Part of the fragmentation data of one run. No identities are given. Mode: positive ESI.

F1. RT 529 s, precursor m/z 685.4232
[685.433 100, 683.435 57, 682.805 23, 682.490 21, 653.701 20, 648.356 26, 641.348 19, 617.352 19, 571.497 21, 531.374 35, 530.384 21, 516.843 24, 474.313 50, 444.920 24, 431.082 20, 429.068 20, 375.673 18, 361.047 18, 306.121 21, 299.051 19, 267.015 30, 252.953 21, 243.027 20, 230.928 20, 225.042 54, 194.141 20, 170.009 20, 99.093 23]

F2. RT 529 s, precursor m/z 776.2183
[774.589 52, 774.529 30, 773.583 85, 772.568 25, 662.647 19, 586.422 19, 536.230 21, 511.347 21, 429.094 23, 415.258 20, 356.074 26, 355.067 39, 341.011 31, 300.063 46, 299.060 55, 297.092 18, 285.029 26, 282.054 26, 281.048 34, 220.177 47, 219.173 100, 211.884 18, 207.036 21, 203.182 20, 203.144 35, 194.102 22, 163.111 18, 151.051 18]

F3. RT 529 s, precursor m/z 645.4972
[645.499 13, 643.922 7, 643.420 10, 643.316 7, 642.453 13, 630.542 7, 610.069 8, 609.424 23, 608.417 100, 606.299 7, 586.439 11, 564.600 8, 531.424 7, 520.860 7, 503.782 7, 479.236 8, 476.325 8, 474.303 12, 439.211 6, 422.312 7, 418.248 6, 400.836 7, 306.009 6, 225.104 9, 215.124 7, 212.150 8, 184.126 9, 122.095 12]

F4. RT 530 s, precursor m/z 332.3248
[332.326 12, 330.187 15, 330.147 19, 330.122 14, 329.952 16, 299.127 22, 263.740 3, 260.152 18, 244.208 25, 244.161 17, 243.154 10, 242.162 5, 240.267 100, 229.099 19, 189.096 25, 172.928 16, 172.110 25, 159.096 18, 158.953 33, 155.164 22, 122.056 10, 119.085 16, 91.053 35]

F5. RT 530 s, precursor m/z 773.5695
[771.783 28, 771.492 75, 708.470 21, 626.435 26, 608.477 19, 509.347 23, 442.287 21, 371.101 25, 359.028 29, 355.058 21, 305.192 22, 303.161 22, 249.126 26, 225.050 19, 223.078 21, 220.174 27, 219.172 100, 214.989 19, 204.149 23, 188.107 20, 184.104 20, 184.053 18, 179.003 25, 163.115 19, 158.958 18, 144.117 21, 129.991 23, 84.110 21]

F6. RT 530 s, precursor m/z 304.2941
[304.293 43, 302.275 43, 302.243 18, 289.166 25, 286.158 36, 284.142 31, 274.176 21, 269.071 41, 262.130 33, 258.149 39, 248.140 38, 248.055 32, 246.218 40, 226.117 18, 216.135 27, 213.233 32, 212.237 100, 210.123 36, 196.101 28, 174.211 35, 174.116 33, 172.107 29, 172.071 29, 171.106 27, 136.112 22, 124.829 27, 91.053 61, 82.875 38]

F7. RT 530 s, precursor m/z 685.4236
[683.817 53, 683.618 62, 683.403 100, 632.803 52, 587.867 64, 533.142 48, 530.381 51, 515.446 57, 474.324 51, 474.295 74, 429.109 48, 412.339 67, 391.373 56, 348.399 48, 342.996 52, 342.779 57, 341.899 55, 299.059 80, 285.006 54, 283.036 60, 278.095 54, 270.959 48, 257.076 56, 240.085 60, 207.033 72, 171.101 52, 130.989 53, 102.126 51]

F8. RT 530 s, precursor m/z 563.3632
[561.396 91, 561.372 100, 561.359 63, 560.413 47, 549.428 49, 547.549 51, 524.391 59, 521.378 54, 517.223 56, 504.676 53, 474.481 47, 459.855 56, 457.685 49, 440.076 53, 397.032 49, 388.724 49, 385.378 47, 329.172 49, 303.310 53, 267.728 56, 259.776 48, 257.226 75, 243.083 52, 203.182 54, 186.130 56, 158.958 74, 149.132 58, 90.978 63]

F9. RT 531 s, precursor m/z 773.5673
[771.153 17, 771.026 17, 617.357 17, 554.370 30, 530.370 17, 509.390 17, 495.267 20, 481.290 17, 439.195 22, 419.454 17, 418.244 19, 401.048 19, 330.140 16, 305.187 29, 303.189 18, 299.048 19, 293.188 17, 281.044 17, 220.181 51, 219.205 18, 219.176 100, 210.981 16, 204.149 23, 203.144 22, 163.113 18, 133.091 17, 126.968 17, 123.105 17]

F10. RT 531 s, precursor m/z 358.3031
[358.304 100, 356.282 20, 356.200 20, 352.042 15, 343.289 22, 342.279 93, 342.131 23, 337.314 17, 328.266 26, 316.176 14, 315.246 22, 313.189 23, 310.977 17, 304.212 27, 301.175 31, 300.264 23, 297.144 26, 281.144 28, 268.292 21, 247.140 15, 244.171 19, 230.173 25, 211.983 20, 174.092 33, 172.113 22, 161.095 25, 109.104 20, 61.041 25]

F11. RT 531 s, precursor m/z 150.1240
[148.115 52, 146.991 59, 145.962 50, 139.065 18, 135.940 68, 135.099 58, 134.969 65, 134.093 61, 133.073 85, 132.079 62, 121.083 70, 120.081 42, 118.067 52, 116.146 12, 109.073 71, 107.074 36, 106.065 100, 105.061 70, 93.058 74, 91.056 61, 79.920 8]

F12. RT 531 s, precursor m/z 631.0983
[629.544 74, 628.415 59, 627.931 91, 600.447 67, 593.436 69, 586.488 65, 530.393 94, 528.382 59, 525.390 65, 515.428 67, 497.427 70, 441.283 69, 418.232 74, 391.302 100, 380.197 67, 363.286 83, 356.061 63, 332.197 72, 286.280 83, 227.905 70, 219.142 87, 207.133 76, 175.123 93, 163.087 94, 158.968 72, 135.115 61, 131.085 93, 84.880 69]

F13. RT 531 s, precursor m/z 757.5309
[757.535 100, 754.842 25, 739.661 21, 697.352 29, 619.079 23, 612.407 24, 606.251 25, 524.829 23, 503.121 24, 446.285 27, 409.265 47, 373.316 29, 367.127 26, 357.143 22, 312.070 24, 294.938 24, 286.014 24, 281.948 26, 281.049 30, 274.149 21, 236.772 27, 233.169 21, 215.059 22, 186.124 21, 164.146 29, 158.972 21, 147.065 24, 90.975 26]

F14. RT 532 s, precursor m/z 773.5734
[773.583 83, 771.540 15, 721.831 10, 702.893 10, 685.477 8, 683.441 9, 662.427 8, 641.437 13, 617.367 9, 584.384 9, 511.361 8, 509.320 8, 482.964 9, 350.217 8, 303.163 9, 292.190 8, 245.201 9, 220.177 23, 219.173 100, 218.809 8, 203.149 8, 202.136 9, 174.958 8, 165.145 8, 143.062 8, 122.095 8, 109.076 11, 108.079 15]

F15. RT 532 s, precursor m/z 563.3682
[563.373 100, 561.847 6, 561.460 6, 561.386 11, 561.367 10, 560.929 7, 549.484 6, 527.449 6, 523.385 6, 519.371 7, 513.748 7, 503.429 7, 495.361 7, 465.257 6, 456.332 8, 449.360 10, 431.359 8, 425.201 6, 407.045 6, 282.296 8, 265.045 8, 241.206 6, 240.236 7, 219.124 7, 183.085 9, 183.007 8, 158.964 6, 108.084 6]

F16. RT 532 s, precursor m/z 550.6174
[548.285 46, 547.859 36, 547.428 39, 511.414 40, 510.357 42, 509.359 42, 503.701 42, 465.223 58, 451.341 35, 438.211 35, 434.793 37, 369.209 39, 304.198 41, 300.364 37, 298.348 100, 297.329 72, 296.335 35, 295.216 40, 283.243 36, 240.184 36, 226.947 42, 171.114 37, 171.057 40, 161.126 39, 152.151 38, 135.124 38, 121.094 37, 97.061 37]

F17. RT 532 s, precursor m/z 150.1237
[150.127 53, 146.092 49, 136.095 53, 135.098 42, 135.092 48, 135.084 69, 134.962 11, 134.094 43, 133.951 51, 133.073 35, 128.974 36, 123.970 46, 121.087 100, 120.078 53, 107.079 57, 106.951 55, 106.072 45]

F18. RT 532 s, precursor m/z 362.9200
[361.369 65, 361.213 71, 356.921 92, 345.145 87, 344.295 62, 327.160 73, 300.154 40, 297.817 71, 289.180 79, 284.290 81, 268.308 83, 266.190 60, 266.018 73, 261.138 67, 240.107 90, 238.122 85, 228.124 90, 227.160 87, 226.959 83, 190.819 100, 189.113 87, 186.127 62, 158.963 85, 156.140 85, 145.093 100, 109.098 60, 94.068 98, 61.085 69]

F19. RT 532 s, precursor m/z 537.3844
[537.378 100, 535.802 36, 535.336 37, 534.508 34, 534.321 89, 523.453 32, 512.319 33, 459.833 50, 433.864 32, 412.363 41, 373.151 32, 369.194 37, 363.792 44, 359.279 43, 347.282 41, 342.013 41, 319.174 35, 318.797 42, 285.210 32, 283.022 34, 249.804 33, 229.874 41, 184.891 36, 149.130 40, 129.038 38, 124.125 43, 108.079 32, 76.033 37]

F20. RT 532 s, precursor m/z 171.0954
[169.079 89, 158.098 78, 157.085 98, 156.093 67, 155.062 81, 154.065 61, 146.083 43, 142.062 63, 127.042 48, 115.058 100]

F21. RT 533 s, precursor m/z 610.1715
[608.411 49, 607.403 30, 606.405 36, 526.361 27, 498.697 27, 419.991 33, 416.041 42, 402.997 28, 360.026 30, 359.022 28, 357.069 42, 356.062 28, 355.068 57, 300.054 38, 299.058 79, 285.009 41, 282.057 28, 281.045 51, 267.000 100, 240.101 36, 239.091 85, 221.085 39, 163.143 28, 149.066 28, 149.043 58, 147.062 61, 108.079 28, 48.956 27]

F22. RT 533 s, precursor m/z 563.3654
[563.373 100, 561.822 11, 561.379 12, 561.325 14, 560.500 10, 560.365 10, 545.380 10, 523.401 20, 519.652 10, 479.475 14, 455.477 13, 420.788 10, 414.297 12, 403.343 11, 386.329 13, 309.340 12, 307.166 12, 295.280 10, 282.286 12, 226.947 10, 225.107 14, 185.893 12, 185.129 11, 174.153 11, 166.948 12, 158.965 20, 151.144 12, 143.050 12]

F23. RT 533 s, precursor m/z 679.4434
[679.451 100, 677.472 32, 677.426 28, 636.905 20, 626.385 16, 608.383 15, 607.436 15, 603.391 14, 561.355 16, 538.398 19, 527.069 19, 511.436 14, 511.262 18, 503.321 14, 497.231 16, 439.207 14, 429.084 14, 402.080 14, 389.238 14, 327.068 16, 316.066 16, 222.000 18, 206.154 16, 158.960 15, 148.069 14, 122.093 17, 101.062 16, 82.081 19]

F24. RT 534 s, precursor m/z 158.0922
[156.076 38, 154.062 41, 146.094 40, 144.083 31, 143.070 100, 142.066 12, 128.065 35, 117.057 29, 115.845 4, 115.050 29, 107.856 4]

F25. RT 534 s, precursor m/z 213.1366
[213.140 38, 211.122 30, 200.123 31, 198.122 44, 197.102 37, 196.120 42, 196.101 36, 195.093 44, 186.119 34, 184.107 74, 183.089 58, 182.100 38, 174.923 47, 173.106 43, 171.106 100, 170.100 42, 170.077 37, 169.094 38, 169.063 80, 168.068 31, 158.075 25, 157.079 24, 156.067 36, 144.081 34, 140.043 40, 117.074 37, 107.965 36, 96.953 31]

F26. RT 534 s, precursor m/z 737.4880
[735.978 50, 735.476 100, 735.163 29, 733.550 30, 700.925 31, 699.439 31, 691.508 32, 688.648 31, 679.472 31, 634.390 31, 535.469 32, 513.666 35, 489.257 31, 455.294 42, 411.110 37, 382.124 39, 347.219 42, 265.946 36, 256.004 35, 252.877 34, 241.172 30, 210.998 34, 179.102 29, 172.074 40, 150.127 40, 132.983 38, 132.942 39, 121.101 37]

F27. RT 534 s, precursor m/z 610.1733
[608.578 44, 608.418 57, 607.525 55, 607.402 39, 569.464 40, 415.056 37, 404.979 38, 400.981 38, 356.076 53, 355.069 38, 351.038 38, 347.130 43, 346.000 50, 299.075 41, 285.011 44, 275.125 38, 270.981 37, 269.859 38, 266.998 100, 266.885 41, 241.113 37, 222.089 38, 221.082 40, 207.040 46, 206.100 44, 151.154 54, 128.157 44, 125.084 38]

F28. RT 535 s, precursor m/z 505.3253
[503.427 100, 502.401 49, 501.417 68, 486.351 49, 467.365 62, 465.335 51, 461.273 59, 451.430 51, 340.917 46, 303.216 42, 301.216 47, 291.163 45, 290.186 47, 268.824 58, 256.738 58, 252.871 49, 248.239 70, 245.232 59, 241.200 54, 234.164 57, 200.121 88, 185.872 43, 171.109 64, 155.055 73, 150.093 57, 149.132 58, 125.133 54, 88.861 47]

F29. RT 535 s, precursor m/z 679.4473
[679.457 100, 677.486 31, 677.447 38, 676.776 25, 674.717 26, 607.501 22, 607.399 22, 567.308 22, 512.265 23, 499.208 22, 496.256 22, 495.291 24, 495.258 27, 482.964 22, 455.180 25, 355.062 22, 343.081 27, 326.242 27, 283.283 21, 266.999 23, 242.915 26, 239.087 25, 233.139 24, 193.124 25, 180.955 24, 159.023 22, 136.116 21, 115.065 22]

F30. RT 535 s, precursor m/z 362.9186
[361.183 50, 360.306 65, 347.208 54, 341.163 41, 321.150 26, 312.214 9, 284.293 80, 276.176 30, 271.175 63, 268.305 56, 259.090 70, 255.123 63, 248.124 72, 245.198 89, 239.158 85, 234.179 70, 223.127 91, 184.120 100, 174.124 30, 166.979 56, 158.990 72, 158.960 100, 158.093 54, 134.092 59, 132.087 17, 131.923 30]

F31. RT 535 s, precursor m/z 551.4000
[551.403 89, 549.410 53, 549.399 58, 549.357 56, 529.371 58, 511.398 61, 509.368 71, 508.375 50, 503.290 58, 497.404 56, 472.450 53, 465.227 60, 449.364 67, 426.215 68, 303.130 53, 297.343 51, 296.331 57, 264.018 53, 245.974 64, 232.100 53, 230.989 100, 224.134 58, 191.176 65, 164.003 58, 152.980 67, 145.095 63, 123.116 60, 111.126 72]

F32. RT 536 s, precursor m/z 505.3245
[505.332 100, 503.553 9, 503.473 10, 503.422 8, 503.324 10, 502.367 9, 468.326 9, 467.414 10, 466.541 9, 465.323 8, 465.243 9, 458.374 9, 450.309 8, 437.265 13, 389.285 9, 382.252 8, 376.777 8, 368.130 9, 289.179 10, 269.868 9, 208.167 8, 192.248 11, 184.887 11, 174.087 9, 172.120 9, 142.007 9, 136.077 8, 88.069 9]

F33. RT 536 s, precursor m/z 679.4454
[679.450 100, 677.941 29, 677.791 19, 677.423 35, 676.879 18, 641.902 18, 634.927 19, 624.414 19, 602.106 17, 583.397 17, 552.328 26, 511.257 21, 496.264 17, 495.252 26, 455.203 18, 440.200 17, 423.343 18, 392.653 17, 359.886 17, 341.014 28, 339.111 17, 309.186 18, 304.295 16, 270.981 18, 265.012 19, 258.149 16, 239.084 18, 122.106 21]

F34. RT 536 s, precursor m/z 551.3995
[551.398 100, 549.450 26, 549.367 25, 548.993 28, 548.513 24, 548.042 30, 533.486 25, 521.545 29, 507.343 31, 502.268 26, 480.334 24, 442.446 28, 429.323 23, 399.243 26, 397.218 26, 313.155 38, 299.345 24, 298.346 31, 295.171 30, 277.186 39, 259.263 28, 245.070 28, 225.160 29, 220.221 39, 207.878 34, 207.030 28, 200.101 38, 171.064 39]

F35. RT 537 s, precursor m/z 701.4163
[699.491 19, 692.100 18, 647.372 25, 646.377 79, 645.369 69, 644.358 42, 630.339 34, 602.317 21, 590.296 22, 589.287 48, 563.402 21, 496.330 22, 479.305 20, 440.210 47, 439.202 22, 414.276 23, 384.130 20, 383.135 34, 305.230 20, 287.017 23, 276.113 19, 265.955 18, 226.954 100, 196.946 19, 190.124 20, 129.984 20, 122.097 18, 99.115 25]

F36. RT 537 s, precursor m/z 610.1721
[607.404 40, 569.465 28, 561.883 34, 548.862 28, 509.331 28, 505.319 28, 489.047 34, 418.982 25, 401.980 26, 400.982 28, 380.736 25, 355.076 44, 339.059 27, 299.065 100, 286.002 25, 285.109 26, 285.007 32, 281.050 25, 268.963 28, 266.997 64, 259.068 29, 243.139 25, 221.083 43, 150.042 25, 149.041 50, 136.121 34, 94.072 26, 66.094 33]

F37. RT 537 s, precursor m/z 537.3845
[535.398 49, 535.294 47, 534.470 55, 534.335 62, 516.399 68, 497.386 79, 496.379 49, 493.368 55, 471.463 47, 426.794 100, 422.234 59, 396.128 47, 353.316 47, 340.035 54, 331.167 54, 289.796 55, 270.297 50, 249.096 71, 224.936 47, 206.154 62, 188.106 57, 184.101 78, 160.116 75, 159.116 55, 158.962 62, 140.071 83, 139.911 50, 59.048 70]

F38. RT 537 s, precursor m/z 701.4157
[699.494 36, 699.442 29, 699.002 45, 664.338 37, 647.376 50, 646.419 28, 646.365 96, 646.218 26, 645.360 100, 644.354 56, 644.183 26, 625.543 26, 601.289 27, 590.322 35, 589.311 46, 439.201 45, 383.136 41, 267.988 25, 240.915 25, 233.199 26, 228.954 25, 226.950 84, 223.086 26, 191.058 25, 189.008 32, 183.076 26, 158.965 41, 154.104 32]

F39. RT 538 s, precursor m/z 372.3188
[372.323 100, 370.418 10, 370.303 10, 363.755 11, 356.295 50, 354.298 9, 352.311 9, 342.277 10, 312.125 10, 285.118 10, 283.266 12, 258.178 9, 250.969 11, 246.209 9, 246.185 17, 245.173 10, 230.149 10, 227.154 11, 224.140 10, 209.126 13, 194.790 9, 192.182 12, 186.086 9, 184.105 10, 181.102 11, 151.969 10, 148.110 11, 99.045 9]

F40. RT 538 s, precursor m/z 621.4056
[621.412 100, 619.895 11, 619.461 16, 619.398 41, 619.053 11, 609.081 12, 591.351 13, 579.351 18, 573.373 12, 567.327 14, 538.859 12, 510.284 17, 486.390 12, 455.215 23, 454.207 11, 442.198 12, 398.151 11, 372.259 14, 312.291 11, 242.964 18, 240.950 15, 221.108 14, 216.930 10, 188.940 10, 158.103 10, 139.032 11, 120.974 11, 109.064 11]

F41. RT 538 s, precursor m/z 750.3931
[735.487 6, 731.476 8, 714.431 8, 713.374 6, 712.391 33, 711.381 46, 710.381 54, 709.377 100, 694.353 19, 693.350 14, 653.320 9, 579.394 7, 557.363 9, 542.989 6, 507.294 6, 489.161 11, 478.669 6, 471.159 8, 388.205 7, 348.172 6, 328.857 8, 315.061 7, 269.094 8, 244.217 7, 226.953 6, 216.919 6, 158.970 7, 117.070 8]

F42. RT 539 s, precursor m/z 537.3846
[535.539 70, 535.493 89, 497.440 59, 496.770 62, 447.960 70, 408.794 64, 369.213 95, 363.198 61, 345.267 58, 341.373 58, 331.215 62, 299.055 74, 278.802 58, 265.956 77, 262.817 67, 243.211 67, 231.791 62, 219.177 56, 217.879 73, 180.891 56, 179.134 56, 160.127 59, 156.075 56, 135.004 56, 129.982 59, 123.124 100, 109.106 76, 95.087 58]

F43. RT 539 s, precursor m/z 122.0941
[122.097 45, 119.075 24, 108.071 26, 107.071 100, 106.116 5, 106.064 54, 103.057 22, 69.014 24, 53.066 29]

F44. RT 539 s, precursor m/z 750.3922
[742.045 7, 712.374 28, 711.381 50, 710.386 30, 709.928 6, 709.379 100, 696.351 10, 695.349 9, 694.349 13, 693.341 20, 685.435 7, 655.317 7, 637.252 9, 631.432 9, 586.107 6, 489.182 9, 487.174 7, 470.488 7, 386.901 8, 349.805 6, 347.809 6, 347.134 7, 333.058 7, 320.042 6, 204.068 6, 200.118 7, 185.143 8, 153.036 7]

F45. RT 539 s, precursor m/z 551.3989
[551.405 100, 549.665 31, 549.445 38, 548.896 34, 548.625 34, 548.378 38, 512.359 25, 511.432 34, 509.354 29, 496.766 31, 470.971 25, 466.236 26, 449.318 24, 432.120 29, 425.213 31, 416.796 28, 393.700 35, 390.149 27, 385.200 29, 369.213 30, 313.200 48, 311.121 30, 299.346 37, 298.343 89, 239.962 25, 226.944 30, 171.062 27, 158.965 29]

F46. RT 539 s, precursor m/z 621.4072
[621.414 100, 619.418 33, 582.489 17, 581.481 17, 579.309 21, 578.356 18, 577.340 33, 557.340 17, 551.405 20, 537.392 28, 517.585 17, 510.279 28, 454.194 20, 411.145 22, 410.141 17, 409.155 28, 398.151 36, 342.094 19, 290.020 18, 242.960 58, 240.962 23, 222.945 18, 187.986 17, 180.938 29, 171.953 17, 170.934 31, 149.903 17, 122.101 16]

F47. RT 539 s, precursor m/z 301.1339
[299.227 25, 299.204 26, 299.157 27, 284.138 25, 282.176 26, 281.164 25, 271.122 27, 255.145 38, 254.192 50, 247.137 38, 244.198 32, 243.186 30, 242.113 23, 241.175 26, 212.234 100, 212.144 38, 199.139 45, 198.121 41, 189.110 29, 187.130 29, 185.118 36, 182.092 32, 171.100 68, 168.092 36, 161.063 33, 147.102 32, 146.097 35, 128.056 36]

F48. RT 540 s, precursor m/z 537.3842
[537.392 100, 534.963 4, 522.333 4, 513.500 5, 447.362 4, 445.289 4, 371.814 4, 370.208 4, 369.204 14, 359.189 4, 308.805 5, 289.787 5, 285.684 5, 274.799 4, 274.209 5, 265.970 4, 240.144 4, 201.146 4, 200.867 5, 199.145 4, 196.115 5, 195.213 6, 175.147 4, 161.030 4, 158.968 4, 124.047 5, 117.037 4, 108.081 4]

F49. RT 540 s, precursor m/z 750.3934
[712.369 16, 711.374 31, 710.387 48, 709.382 100, 695.358 15, 694.355 9, 693.354 37, 677.475 5, 653.317 9, 632.435 7, 618.005 5, 475.214 5, 441.237 9, 438.290 5, 432.526 6, 342.882 5, 316.123 6, 311.293 5, 271.103 6, 268.168 5, 257.050 6, 235.094 5, 227.196 5, 219.097 5, 213.166 5, 209.133 5, 173.138 5, 166.159 5]

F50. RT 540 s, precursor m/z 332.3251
[330.285 57, 330.229 37, 330.203 37, 315.140 21, 303.196 40, 302.981 11, 292.074 39, 277.199 49, 240.266 100, 235.085 36, 232.164 52, 213.158 52, 210.129 31, 185.127 31, 180.089 30, 177.038 64, 172.092 19, 143.976 38, 129.982 43, 91.056 92]

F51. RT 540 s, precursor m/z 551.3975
[551.397 90, 549.821 97, 549.424 38, 519.321 53, 510.379 60, 509.389 50, 507.386 37, 499.369 38, 437.233 44, 427.429 50, 392.977 45, 369.200 75, 362.887 41, 324.175 48, 314.183 52, 313.185 44, 312.161 37, 301.075 42, 300.354 41, 298.348 100, 296.712 39, 296.331 52, 163.963 41, 162.115 49, 151.141 37, 118.056 39, 115.959 44, 109.106 43]

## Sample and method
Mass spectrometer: maXis
Sample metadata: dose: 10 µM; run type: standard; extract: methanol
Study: NIH Pharmacologically Active Library
